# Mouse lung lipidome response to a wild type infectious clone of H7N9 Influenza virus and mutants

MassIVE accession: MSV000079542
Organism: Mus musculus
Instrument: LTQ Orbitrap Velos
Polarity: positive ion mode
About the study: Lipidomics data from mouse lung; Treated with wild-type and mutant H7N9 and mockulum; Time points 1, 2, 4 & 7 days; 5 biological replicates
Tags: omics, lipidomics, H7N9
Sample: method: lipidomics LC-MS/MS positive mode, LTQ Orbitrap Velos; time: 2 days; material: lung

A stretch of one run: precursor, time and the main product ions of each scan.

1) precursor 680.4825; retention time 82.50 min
m/e	INTENSITY (%)
568.5410	6.3
620.4234	6.8
621.3723	4.6
622.5453	5.9
623.4197	6.3
624.5120	27.3
627.0822	12.9
645.0784	9.3
645.7460	5.8
662.4737	100.0
663.5452	34.5

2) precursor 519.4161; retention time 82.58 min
m/e	INTENSITY (%)
255.0250	7.6
281.0561	8.0
329.0768	7.9
389.2930	8.8
420.4739	10.3
431.3727	8.7
445.2315	14.1
459.3757	22.9
461.2581	23.0
474.3489	9.8
500.5370	10.5
501.4273	100.0
502.3927	25.9
503.2271	10.2

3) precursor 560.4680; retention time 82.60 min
m/e	INTENSITY (%)
366.1716	11.9
398.9016	7.4
461.4365	57.0
475.5086	8.5
500.3752	27.6
501.3144	7.3
502.3390	11.6
515.5099	6.7
517.4847	8.8
524.1453	10.8
525.2778	11.0
542.3985	100.0
543.4316	51.7
551.7679	11.7

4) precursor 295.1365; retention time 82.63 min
m/e	INTENSITY (%)
123.0511	6.4
137.1006	5.1
149.1515	8.2
179.1770	5.2
207.0722	6.3
221.1424	4.1
235.0676	12.6
237.0293	100.0
249.2489	10.7
253.0517	5.9
259.2093	9.8
277.2697	96.0
278.2980	4.4

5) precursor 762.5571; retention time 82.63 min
m/e	INTENSITY (%)
100.1124	100.0
184.0736	67.6
495.2664	7.7
551.3289	14.7
607.3923	11.4

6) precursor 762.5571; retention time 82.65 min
m/e	INTENSITY (%)
183.9910	15.8
607.5557	7.2
663.4628	100.0
744.6416	8.5

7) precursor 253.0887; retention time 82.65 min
m/e	INTENSITY (%)
100.1123	6.8
108.9267	66.5
109.1012	4.3
116.9683	6.7
123.0808	4.1
126.9373	12.1
132.9631	19.8
150.9737	5.9
168.9842	100.0
195.0365	6.1
211.0310	18.9

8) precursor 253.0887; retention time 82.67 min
m/e	INTENSITY (%)
123.1196	4.1
168.9457	5.6
193.0759	14.0
195.1141	16.3
207.1108	7.7
210.9566	100.0
217.1327	9.7
235.1517	51.6

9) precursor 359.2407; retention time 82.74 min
m/e	INTENSITY (%)
123.0353	25.1
211.0778	26.9
229.1412	18.4
255.1254	21.4
271.1956	33.8
299.0795	55.6
303.2354	16.8
313.2458	27.6
314.3386	15.3
317.1209	24.0
323.2404	14.8
341.2001	100.0
342.1634	72.8
343.1093	15.8

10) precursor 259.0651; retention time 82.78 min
m/e	INTENSITY (%)
115.0066	12.3
133.0548	10.4
157.0896	13.7
161.1463	21.2
171.1623	12.0
173.1438	11.0
185.1911	14.8
189.1725	18.9
201.1297	16.7
203.1911	14.0
217.1480	100.0
231.2039	9.1
241.1797	94.4
242.2427	33.8

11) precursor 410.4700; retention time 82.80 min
m/e	INTENSITY (%)
122.9741	9.1
216.9644	89.0
295.2025	8.5
311.2510	11.8
323.2001	6.6
350.2618	23.7
351.2146	6.5
352.2270	12.4
364.4284	6.6
369.2255	8.3
374.3781	15.8
375.3965	11.4
392.2732	100.0
393.2742	61.4

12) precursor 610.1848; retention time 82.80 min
m/e	INTENSITY (%)
100.1124	4.5
149.0449	17.7
221.0843	31.2
239.0951	13.4
266.9999	4.9
281.0514	17.2
283.2634	8.9
285.0098	35.3
299.0620	21.7
344.9770	5.6
355.0701	100.0
400.9851	13.3
415.0369	9.1
418.9948	7.2

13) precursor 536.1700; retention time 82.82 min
m/e	INTENSITY (%)
149.0450	60.0
167.0556	12.7
221.0845	11.6
223.0637	10.3
239.0949	5.8
281.0516	74.2
299.0622	100.0
326.9659	7.9
341.0186	8.1
344.9768	28.2
359.0291	15.4
415.0372	31.0
417.8580	20.5
476.8708	9.8

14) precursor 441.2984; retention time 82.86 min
m/e	INTENSITY (%)
259.1274	5.8
269.1310	11.3
283.2078	13.2
309.1363	7.6
311.0949	7.7
315.1096	11.2
353.1955	6.7
367.2470	9.1
381.1890	26.3
383.2611	9.4
405.2832	5.9
423.2801	45.3
424.2671	14.9
441.2924	100.0

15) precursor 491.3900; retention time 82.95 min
m/e	INTENSITY (%)
255.1037	7.9
379.2277	7.2
392.3533	7.3
403.3514	11.0
417.4234	8.6
431.3347	37.0
433.2367	21.7
435.0002	28.3
446.3852	6.4
455.4092	12.7
472.7577	9.7
473.4440	100.0
474.4393	21.8
482.8595	15.0

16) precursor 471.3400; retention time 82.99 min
m/e	INTENSITY (%)
235.1161	10.3
267.1773	10.2
270.1836	14.6
271.2432	34.4
339.2444	14.1
341.2449	9.9
383.2761	21.5
397.2747	13.0
411.2764	35.3
413.3609	17.1
429.1490	9.2
436.3242	10.8
453.3433	100.0
454.3587	40.9

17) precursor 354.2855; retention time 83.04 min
m/e	INTENSITY (%)
103.0326	100.0
175.0593	72.5
337.2678	30.6

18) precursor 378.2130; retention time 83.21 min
m/e	INTENSITY (%)
99.0543	16.0
100.1111	9.6
115.1292	10.3
123.1031	9.8
231.0538	8.4
318.1569	16.7
320.2321	11.4
333.3585	10.9
336.1421	10.6
343.1862	19.1
359.2254	11.3
360.2494	100.0
361.1796	52.2
361.9547	8.8

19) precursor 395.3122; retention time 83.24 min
m/e	INTENSITY (%)
109.1095	9.1
123.0288	9.7
151.1068	10.8
165.0898	8.4
235.1323	6.6
307.2444	7.2
321.1833	6.5
333.3207	7.4
335.1429	27.1
337.2393	7.0
349.2874	13.1
359.3081	15.3
377.2768	100.0
378.2163	12.9

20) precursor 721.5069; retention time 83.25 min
m/e	INTENSITY (%)
100.1124	11.4
123.0419	6.0
184.0735	100.0
185.0774	5.9
197.9624	4.9
211.0944	5.7
236.0670	5.3
253.1333	5.8
320.0090	5.3
429.7520	4.7
602.8340	5.0
657.3381	4.7
688.4852	5.4
697.9936	5.4

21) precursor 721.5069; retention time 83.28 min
m/e	INTENSITY (%)
184.0747	31.8
475.4293	15.1
477.4018	22.3
533.4614	16.7
575.4561	14.2
589.4466	16.7
591.4073	21.3
647.4679	18.5
661.4731	89.9
663.4050	25.8
665.3030	13.7
677.6200	13.0
703.6008	100.0
704.5925	21.1

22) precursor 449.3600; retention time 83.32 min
m/e	INTENSITY (%)
85.0866	27.6
86.1173	12.9
141.0666	88.5
142.0857	64.2
143.1596	13.5
289.0181	30.7
290.1483	100.0
291.1537	93.1
308.2155	25.4
309.1842	34.4
389.2891	23.4
391.3623	16.4
431.3727	65.1
432.3695	13.0

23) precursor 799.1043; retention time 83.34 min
m/e	INTENSITY (%)
184.0926	14.0
429.1360	12.3
604.9422	10.7
617.0675	12.3
710.7028	10.0
711.8740	12.8
737.9752	14.9
739.5360	48.6
740.7751	28.1
755.4031	14.0
756.5632	9.3
762.6788	12.7
780.8058	42.2
781.6654	100.0

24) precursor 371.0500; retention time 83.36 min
m/e	INTENSITY (%)
129.0159	25.9
146.9920	20.0
195.0083	19.8
241.1321	24.1
259.1405	88.6
268.2744	9.3
295.0611	10.7
311.0779	15.3
313.1929	5.3
328.9789	100.0
352.3709	14.9
353.1794	41.2
354.2675	6.7
355.0770	50.4

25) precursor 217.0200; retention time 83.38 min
m/e	INTENSITY (%)
123.1061	4.8
135.0065	8.0
147.1480	6.1
155.1195	53.8
157.0695	78.3
158.0149	24.2
161.0924	9.3
173.0445	39.5
175.0926	24.8
176.0378	53.3
185.2200	16.2
189.1630	10.8
199.1473	100.0
200.0739	15.1

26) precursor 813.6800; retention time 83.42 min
m/e	INTENSITY (%)
183.9840	100.0
628.5675	20.3
728.1847	5.4
753.4791	7.3
755.8275	7.4
795.6974	58.0
796.6118	9.4

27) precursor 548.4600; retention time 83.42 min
m/e	INTENSITY (%)
95.0841	4.0
100.1123	100.0
101.1153	11.4
239.8354	4.2
305.1415	4.5
306.1470	4.7
342.1545	4.1

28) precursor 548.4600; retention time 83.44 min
m/e	INTENSITY (%)
305.1782	21.5
417.2972	15.7
418.2826	23.6
448.3488	19.6
449.2743	41.5
475.4578	13.5
488.3054	19.4
489.3084	19.9
490.2750	29.6
491.0899	11.3
493.3637	11.8
513.2839	19.6
530.4148	100.0
531.4469	82.4

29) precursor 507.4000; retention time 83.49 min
m/e	INTENSITY (%)
377.3324	4.8
419.3000	4.8
445.4091	5.6
447.3009	31.1
448.3523	11.2
449.3016	17.8
450.1854	21.6
461.3506	10.4
462.3635	64.4
471.4966	14.3
477.3133	5.0
489.4107	100.0
490.4364	15.4
507.4008	34.1

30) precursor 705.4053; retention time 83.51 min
m/e	INTENSITY (%)
123.0412	5.2
181.0833	5.0
184.0735	28.8
195.0987	4.4
231.8624	4.4
255.1194	4.5
259.0651	100.0
327.0806	5.8
453.2159	8.8
469.3301	25.9
579.3582	13.1
